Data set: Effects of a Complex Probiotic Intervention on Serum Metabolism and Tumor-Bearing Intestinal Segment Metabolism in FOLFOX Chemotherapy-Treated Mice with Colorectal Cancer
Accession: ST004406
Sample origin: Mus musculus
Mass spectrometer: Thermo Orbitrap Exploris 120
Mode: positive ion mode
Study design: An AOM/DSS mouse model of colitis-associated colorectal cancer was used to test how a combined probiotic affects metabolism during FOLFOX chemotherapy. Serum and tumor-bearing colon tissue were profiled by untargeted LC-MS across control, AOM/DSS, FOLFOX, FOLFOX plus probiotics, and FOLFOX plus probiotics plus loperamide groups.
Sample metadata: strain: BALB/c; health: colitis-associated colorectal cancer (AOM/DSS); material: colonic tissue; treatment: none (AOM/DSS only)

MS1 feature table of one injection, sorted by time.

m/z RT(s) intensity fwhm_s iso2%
78.063 103 6.3e5 3 -
1076.840 103 6.0e5 3 -
716.061 103 4.8e5 3 -
804.517 103 4.5e5 4 -
391.777 103 3.7e5 3 -
542.358 103 3.7e5 3 -
785.564 103 3.6e5 3 -
80.729 103 3.5e5 3 -
713.554 103 3.1e5 3 -
558.332 103 3.0e5 3 -
789.541 103 2.9e5 4 -
98.975 103 2.9e5 15 -
175.895 103 2.7e5 3 -
1004.626 103 2.1e5 3 -
594.351 103 1.9e5 3 -
152.056 103 1.8e5 3 -
290.269 103 1.3e5 15 -
120.966 103 1.3e5 19 -
147.055 103 1.3e5 28 -
177.138 103 1.2e5 18 -
288.253 103 1.0e5 7 -
130.097 103 9.4e4 16 -
158.012 104 7.2e5 28 -
199.999 104 6.8e5 32 -
711.542 104 4.8e5 3 -
148.042 104 4.4e5 5 -
550.386 104 4.3e5 3 -
727.515 104 3.9e5 3 -
76.618 104 2.9e5 3 -
141.005 104 2.1e5 24 -
144.032 104 1.8e5 17 -
117.066 104 1.3e5 13 -
416.300 104 1.3e5 8 -
94.929 104 1.2e5 9 -
157.975 104 1.2e5 26 -
75.093 104 1.1e5 23 -
176.081 104 1.0e5 31 -
590.321 105 1.1e6 3 -
606.294 105 1.1e6 3 -
87.044 105 1.1e6 3 -
518.360 105 7.7e5 3 -
592.335 105 1.6e5 3 -
201.087 105 1.6e5 5 -
186.036 105 1.2e5 14 -
167.054 105 1.1e5 10 -
220.108 105 9.4e4 21 -
344.279 105 1.7e6 3 -
548.370 105 1.3e6 3 -
514.327 105 1.1e6 3 -
516.342 105 9.9e5 3 -
279.079 105 7.2e5 3 -
530.300 105 6.1e5 3 -
104.992 105 6.1e5 31 -
532.316 105 5.6e5 3 -
564.412 105 5.0e5 3 -
178.133 105 4.3e5 5 -
673.529 105 2.8e5 3 -
103.131 106 6.3e5 33 -
526.327 106 4.6e5 3 -
337.237 106 2.2e5 3 -
85.076 106 1.8e5 19 -
147.091 106 1.7e5 3 -
169.061 106 1.5e5 27 -
528.307 107 1.3e6 4 -
560.309 107 1.0e6 3 -
971.680 107 9.2e5 3 -
510.294 107 8.1e5 3 -
594.450 107 6.3e5 3 -
512.309 107 4.9e5 3 -
132.076 107 1.8e5 21 -
152.118 107 1.8e5 4 -
200.023 107 1.6e5 18 -
169.076 107 1.5e5 35 -
530.324 107 1.7e6 3 -
1001.691 107 1.7e6 3 -
167.048 107 9.8e5 30 -
831.693 107 7.3e5 4 -
957.664 107 5.3e5 3 -
120.087 107 5.0e5 3 -
970.667 107 4.4e5 3 -
200.996 107 4.2e5 32 -
342.263 107 3.6e5 4 -
506.286 107 2.4e5 3 -
100.112 107 2.0e5 36 -
558.322 108 1.1e6 3 -
592.434 108 1.1e6 3 -
199.001 108 1.1e6 33 -
627.533 108 9.9e5 3 -
604.432 108 9.7e5 3 -
902.573 108 9.6e5 2 -
985.653 108 9.1e5 2 -
949.599 108 8.4e5 4 -
542.323 108 8.0e5 4 -
951.616 108 7.8e5 3 -
887.563 108 6.4e5 3 -
508.277 108 6.0e5 3 -
548.275 108 5.8e5 3 -
602.417 108 5.6e5 3 -
549.278 108 3.8e5 3 -
301.285 108 3.2e5 3 -
222.055 108 2.7e5 16 -
97.039 108 2.2e5 33 -
199.039 108 2.0e5 13 -
156.076 108 1.5e5 17 -
136.940 108 1.3e5 21 -
600.400 109 1.8e6 3 -
915.618 109 1.6e6 2 -
546.305 109 1.0e6 3 -
228.098 109 8.0e5 3 -
508.339 109 6.9e5 3 -
909.545 109 6.4e5 4 -
925.517 109 6.3e5 5 -
975.677 109 5.9e5 6 -
474.295 109 5.8e5 5 -
490.268 109 5.6e5 4 -
558.294 109 4.8e5 3 -
598.386 109 3.7e5 3 -
736.575 109 2.6e5 5 -
829.674 109 2.4e5 9 -
917.636 109 1.4e6 3 -
534.295 109 1.3e6 3 -
484.279 109 1.1e6 3 -
923.584 109 1.0e6 3 -
504.308 109 1.0e6 3 -
566.417 109 8.0e5 3 -
960.644 109 8.0e5 2 -
500.254 109 7.9e5 3 -
516.302 109 3.1e5 3 -
139.988 109 2.6e5 23 -
158.129 109 1.5e5 12 -
570.354 110 1.7e6 5 -
574.386 110 1.6e6 3 -
889.603 110 1.0e6 3 -
745.584 110 7.1e5 3 -
957.627 110 6.1e5 4 -
747.602 110 5.9e5 3 -
564.403 110 5.2e5 3 -
811.603 110 4.2e5 7 -
155.009 110 2.2e5 3 -
142.026 110 1.7e5 3 -
897.569 111 1.8e6 3 -
520.288 111 1.4e6 4 -
97.288 111 1.3e6 3 -
913.543 111 9.3e5 3 -
498.234 111 7.6e5 3 -
482.261 111 5.2e5 4 -
420.286 111 4.5e5 3 -
498.416 111 4.4e5 3 -
328.248 111 4.3e5 6 -
523.263 111 3.9e5 3 -
806.567 111 2.7e5 7 -
539.240 111 2.5e5 4 -
717.554 111 1.4e6 3 -
588.437 111 4.1e5 3 -
982.628 111 2.7e5 5 -
100.039 111 2.7e5 48 -
478.293 112 1.6e6 3 -
983.641 112 1.5e6 3 -
472.399 112 1.3e6 3 -
650.460 112 1.3e6 3 -
987.676 112 1.1e6 3 -
878.573 112 9.2e5 2 -
947.645 112 9.0e5 2 -
586.420 112 6.9e5 3 -
552.437 112 6.6e5 3 -
586.327 112 5.9e5 3 -
458.264 112 4.4e5 3 -
206.077 112 3.0e5 18 -
859.529 112 2.9e5 4 -
1009.658 112 1.6e5 3 -
812.542 113 1.8e6 5 -
959.644 113 1.4e6 3 -
602.348 113 1.3e6 3 -
468.308 113 1.2e6 3 -
454.293 113 1.1e6 3 -
490.352 113 8.3e5 3 -
880.589 113 8.2e5 3 -
606.363 113 7.2e5 3 -
534.354 113 6.4e5 3 -
840.574 113 5.6e5 5 -
131.094 113 5.3e5 3 -
834.525 113 3.2e5 3 -
532.337 113 1.4e6 3 -
580.409 113 7.1e5 3 -
852.557 113 6.5e5 3 -
854.572 113 3.2e5 3 -
148.039 113 2.0e5 35 -
199.180 113 1.4e5 42 -
353.232 114 1.8e6 3 -
237.123 114 1.3e6 3 -
790.557 114 1.2e6 4 -
558.295 114 1.1e6 2 -
314.232 114 7.6e5 3 -
558.390 114 7.6e5 3 -
788.543 114 5.4e5 4 -
706.378 115 1.7e6 3 -
933.628 115 1.6e6 3 -
314.145 115 1.6e6 9 -
1019.701 115 1.4e6 3 -
438.319 115 1.2e6 2 -
